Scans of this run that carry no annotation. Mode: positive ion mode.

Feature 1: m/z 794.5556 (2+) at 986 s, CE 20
146.9797:66 184.0713:100 625.5090:18 780.5371:47 782.5543:53 796.5163:24 796.5716:18 796.6152:18 806.5548:69 808.5683:60

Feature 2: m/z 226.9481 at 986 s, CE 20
45.1335:15 56.8493:15 66.3686:15 67.8389:15 68.0176:15 69.0687:100 121.0639:18 162.4353:15 175.9168:15 177.3938:15

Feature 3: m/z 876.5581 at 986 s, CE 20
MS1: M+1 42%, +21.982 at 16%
146.9809:100 184.0695:34 624.5013:48 625.5019:56 626.5756:36 692.4937:35 806.5602:36 807.5575:44 808.5708:50 874.5468:57

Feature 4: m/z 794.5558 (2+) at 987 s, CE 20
86.0947:13 146.9799:65 184.0707:100 780.5461:33 781.5441:13 783.5565:12 796.5215:13 806.5598:32 807.5632:15 808.5743:21

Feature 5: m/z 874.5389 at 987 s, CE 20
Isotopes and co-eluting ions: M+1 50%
146.9790:100 184.0706:62 601.5142:35 602.5137:31 623.4991:30 625.5066:72 747.4833:27 806.5566:53 808.5727:38 874.5394:29

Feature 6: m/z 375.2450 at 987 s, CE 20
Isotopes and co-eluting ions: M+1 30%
44.0486:4 87.8669:1 125.0337:1 126.9532:1 156.0764:4 184.0657:2 296.1219:7 296.1615:4 297.2335:3 375.2442:100

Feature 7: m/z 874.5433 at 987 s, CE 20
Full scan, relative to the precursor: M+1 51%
104.1043:49 146.9772:48 623.4904:100 625.5137:55 691.5215:37 747.5157:40 749.5001:41 806.5565:64 807.5598:37 808.5748:46

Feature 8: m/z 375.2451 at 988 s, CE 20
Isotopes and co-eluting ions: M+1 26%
41.0377:7 83.0322:1 122.0676:8 158.8119:1 163.8747:1 202.9465:1 240.7913:1 249.0980:7 296.1208:13 375.2458:100

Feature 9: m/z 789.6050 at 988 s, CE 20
124.9976:5 184.0711:100 185.0748:11 787.5958:17 787.6576:15

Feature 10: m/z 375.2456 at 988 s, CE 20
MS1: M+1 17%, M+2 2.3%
57.0319:1 77.9786:1 85.0175:1 128.0520:3 237.0094:3 289.1353:2 296.1208:3 297.1356:3 297.2328:4 375.2454:100

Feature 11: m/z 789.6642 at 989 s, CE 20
184.0705:100 185.0733:13 787.5916:18 787.6594:11

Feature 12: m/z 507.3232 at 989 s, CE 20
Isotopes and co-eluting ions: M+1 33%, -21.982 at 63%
61.0398:17 104.9394:4 123.1324:4 142.0600:14 155.0655:21 155.0806:13 213.0717:25 259.1169:14 369.2956:23 507.3246:100

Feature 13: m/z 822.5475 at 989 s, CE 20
146.9794:50 184.0710:92 639.4839:100 639.5798:28 640.5838:54 641.4990:30 652.5889:36 763.4710:44 808.5754:38 809.6346:31

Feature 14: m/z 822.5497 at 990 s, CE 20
86.0959:44 146.9799:65 184.0731:54 639.4848:100 640.4949:39 641.5060:56 641.5948:71 747.4793:45 808.5679:36 820.5933:40

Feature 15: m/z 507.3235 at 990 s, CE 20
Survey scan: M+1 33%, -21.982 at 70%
59.0410:4 135.0013:19 178.9862:13 234.9759:4 281.8299:15 365.0936:19 366.0947:15 371.1553:13 468.0351:17 507.3217:100

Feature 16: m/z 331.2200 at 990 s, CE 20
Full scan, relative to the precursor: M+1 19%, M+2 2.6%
57.0689:63 74.0478:73 138.9306:9 177.0676:32 216.9827:9 227.1707:9 294.7293:9 331.2184:100

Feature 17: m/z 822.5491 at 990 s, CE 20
146.9806:48 164.9305:22 184.0716:100 625.5075:22 638.5751:32 639.4932:52 640.4946:23 653.5974:27 808.5723:23 822.5448:97

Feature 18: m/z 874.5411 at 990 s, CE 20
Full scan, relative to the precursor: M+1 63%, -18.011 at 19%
146.9795:45 184.0709:100 601.5175:41 603.5250:77 623.4927:55 625.5049:39 747.4851:40 749.4942:38 806.5635:91 874.5405:45

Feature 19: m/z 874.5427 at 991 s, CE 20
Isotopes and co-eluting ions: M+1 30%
146.9800:100 176.1193:21 184.0695:19 601.5054:21 623.4891:24 625.5087:23 689.4940:19 808.5651:25 872.5303:21 874.5402:58

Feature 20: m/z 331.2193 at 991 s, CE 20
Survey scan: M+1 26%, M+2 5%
41.0401:36 119.9545:16 129.9850:51 150.9879:16 249.1537:18 275.3218:16 280.2729:16 291.2990:16 292.1849:16 331.2156:100

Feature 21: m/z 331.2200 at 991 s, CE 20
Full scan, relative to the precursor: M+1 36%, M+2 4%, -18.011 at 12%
88.0764:62 118.1572:12 146.0922:47 167.0285:12 179.0682:12 196.0295:14 213.1268:55 245.0556:46 287.2404:43 331.2181:100

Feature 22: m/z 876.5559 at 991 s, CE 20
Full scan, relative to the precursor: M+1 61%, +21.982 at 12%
146.9821:100 601.5076:40 625.5087:69 652.5886:41 750.5037:37 806.5598:67 807.5591:49 808.5679:42 874.5423:37 876.5534:65

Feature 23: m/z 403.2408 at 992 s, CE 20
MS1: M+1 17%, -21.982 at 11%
40.9041:8 262.2458:41 279.0924:18 283.2569:54 322.1457:38 324.1558:15 362.9105:27 391.2690:30 392.3792:17 403.2416:100

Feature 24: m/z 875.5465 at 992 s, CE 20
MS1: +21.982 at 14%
43.0547:30 146.9806:100 304.6688:28 596.2593:27 623.4926:40 652.2126:32 749.5067:32 806.5607:38 808.5718:56 809.6364:32

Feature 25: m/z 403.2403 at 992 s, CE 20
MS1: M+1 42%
57.0685:43 81.0687:39 121.1004:47 184.0701:45 185.0723:32 228.9013:34 237.0869:24 264.2681:29 283.2573:22 403.2383:100

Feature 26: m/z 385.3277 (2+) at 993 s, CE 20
41.0369:42 44.0503:30 45.0335:70 55.0532:27 69.0691:27 109.0871:30 124.9987:60 184.0719:100 237.2379:60 262.2437:30

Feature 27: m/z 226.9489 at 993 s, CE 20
41.0388:65 46.6518:15 46.9871:100 51.1953:15 54.0442:15 54.8118:15 78.0399:85 115.0509:66 141.4410:16 152.0603:84

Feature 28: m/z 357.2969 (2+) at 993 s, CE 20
43.0559:100 59.9891:79 83.0850:97 124.9987:95 184.0717:90 184.2004:39 209.2114:84 247.5228:16 264.2673:76 340.3003:37

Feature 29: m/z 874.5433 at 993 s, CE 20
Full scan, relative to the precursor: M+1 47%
137.1283:39 146.9787:100 550.5439:30 623.4919:34 624.4993:42 806.5609:40 807.5549:31 808.5714:52 809.5814:36 874.5491:56

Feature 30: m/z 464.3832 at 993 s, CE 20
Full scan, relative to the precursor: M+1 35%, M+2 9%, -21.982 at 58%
44.0492:4 81.0673:4 83.0120:6 136.0460:3 263.1785:4 295.1985:5 313.1044:4 387.0747:5 417.6744:3 464.3840:100

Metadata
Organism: Homo sapiens
Mass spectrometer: Bruker TIMS tof MS
Extract: FASP filtrate
Material: urine
Sample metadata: chromatography: Reversed phase; Bruker Intensity Solo 1.8 C18-2 (2.1 × 100 mm 1.8 μm 90 Å); sample source: Urine; factor: Metabolite peak Area
Title: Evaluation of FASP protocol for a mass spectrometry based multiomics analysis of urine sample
